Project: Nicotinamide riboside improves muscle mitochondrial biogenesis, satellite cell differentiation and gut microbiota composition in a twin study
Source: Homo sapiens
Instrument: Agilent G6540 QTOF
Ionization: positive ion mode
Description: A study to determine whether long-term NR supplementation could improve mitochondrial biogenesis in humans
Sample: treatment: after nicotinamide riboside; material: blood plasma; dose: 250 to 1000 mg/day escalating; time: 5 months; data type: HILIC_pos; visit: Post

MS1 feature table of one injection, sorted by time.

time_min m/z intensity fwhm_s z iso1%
4.92 626.840 4.4e2 12 - -
4.92 453.395 4.2e2 14 - -
4.92 830.811 4.0e2 9 - -
4.93 420.885 1.1e3 10 - -
4.93 760.818 1.1e3 12 - -
4.93 413.266 1.0e3 14 - -
4.93 828.809 8.8e2 12 - -
4.93 624.846 8.5e2 12 - -
4.93 237.232 5.4e2 17 - -
4.93 109.076 5.1e2 7 - -
4.93 558.856 4.7e2 10 - -
4.93 203.063 4.5e2 7 - -
4.93 322.289 4.0e2 6 - -
4.94 692.834 9.9e2 10 - -
4.94 896.795 8.4e2 10 - -
4.94 226.160 7.7e2 27 - -
4.94 422.879 5.4e2 12 - -
4.95 103.956 1.9e3 14 - -
4.95 424.363 1.3e3 41 - -
4.95 559.515 7.1e2 10 - -
4.95 336.310 5.6e2 13 - -
4.95 628.499 5.3e2 16 - -
4.95 478.843 4.6e2 5 - -
4.95 528.435 4.2e2 5 - -
4.95 964.792 3.9e2 6 - -
4.96 216.923 1.8e3 10 - -
4.96 139.123 1.1e3 15 - -
4.96 556.859 1.0e3 12 - -
4.96 584.472 7.0e2 38 - -
4.97 250.178 1.0e3 15 - -
4.97 210.161 6.2e2 15 - -
4.97 284.909 5.9e2 7 - -
4.97 354.894 4.9e2 5 - -
4.97 171.150 4.7e2 13 - -
4.97 469.391 4.7e2 7 - -
4.97 139.052 4.6e2 6 - -
4.98 243.288 6.1e2 18 - -
4.99 488.872 1.1e3 11 - -
4.99 707.490 5.5e2 9 - -
4.99 414.267 4.4e2 9 - -
4.99 614.817 4.1e2 4 - -
4.99 242.926 4.0e2 4 - -
4.99 378.323 4.0e2 9 - -
5.00 130.159 2.4e3 20 - -
5.00 352.896 1.2e3 10 - -
5.00 175.105 6.3e2 3 - -
5.01 439.382 7.6e2 54 - -
5.01 157.133 5.2e2 15 - -
5.01 223.154 5.1e2 10 - -
5.02 228.197 1.0e3 4 - -
5.02 382.379 9.6e2 12 1 29
5.02 702.536 4.1e2 9 - -
5.03 526.431 2.1e3 81 - -
5.03 370.955 7.6e2 2 - -
5.03 136.112 5.4e2 16 - -
5.04 482.405 2.4e3 102 1 37
5.04 614.483 1.0e3 53 - -
5.04 270.958 8.0e2 4 - -
5.04 143.117 7.7e2 17 - -
5.04 571.460 5.8e2 10 - -
5.04 650.976 5.2e2 2 - -
5.04 435.322 4.9e2 13 - -
5.04 225.131 4.6e2 7 - -
5.05 280.987 2.4e3 4 - -
5.05 259.005 1.7e3 4 - -
5.05 571.037 1.3e3 2 - -
5.05 512.415 1.3e3 46 - -
5.05 396.040 8.4e2 2 - -
5.05 326.992 8.1e2 4 - -
5.05 784.027 6.2e2 2 - -
5.05 114.055 5.3e2 7 - -
5.05 145.097 5.2e2 3 - -
5.06 234.982 1.3e3 4 - -
5.06 496.420 1.3e3 37 - -
5.06 470.997 9.7e2 3 - -
5.06 239.148 7.2e2 9 - -
5.06 174.124 6.7e2 4 - -
5.06 266.222 5.6e2 9 - -
5.06 538.986 5.1e2 3 - -
5.06 170.128 3.8e2 4 - -
5.06 139.050 3.8e2 4 - -
5.07 348.974 1.0e3 6 - -
5.07 242.159 4.4e2 17 - -
5.07 122.056 4.1e2 10 - -
5.08 227.175 5.8e2 19 - -
5.08 115.087 4.4e2 6 - -
5.08 204.133 4.4e2 8 - -
5.09 158.067 6.5e2 7 - -
5.09 352.899 6.3e2 4 - -
5.09 584.478 5.0e2 4 - -
5.10 180.050 2.3e3 4 - -
5.10 241.155 2.1e3 23 - -
5.10 338.342 2.0e3 16 - -
5.10 413.268 1.0e3 2 - -
5.10 219.026 7.2e2 3 - -
5.10 336.310 6.0e2 10 - -
5.11 298.026 1.5e3 2 - -
5.11 663.455 7.7e2 6 1 65
5.11 386.126 6.1e2 5 - -
5.11 237.171 4.9e2 4 - -
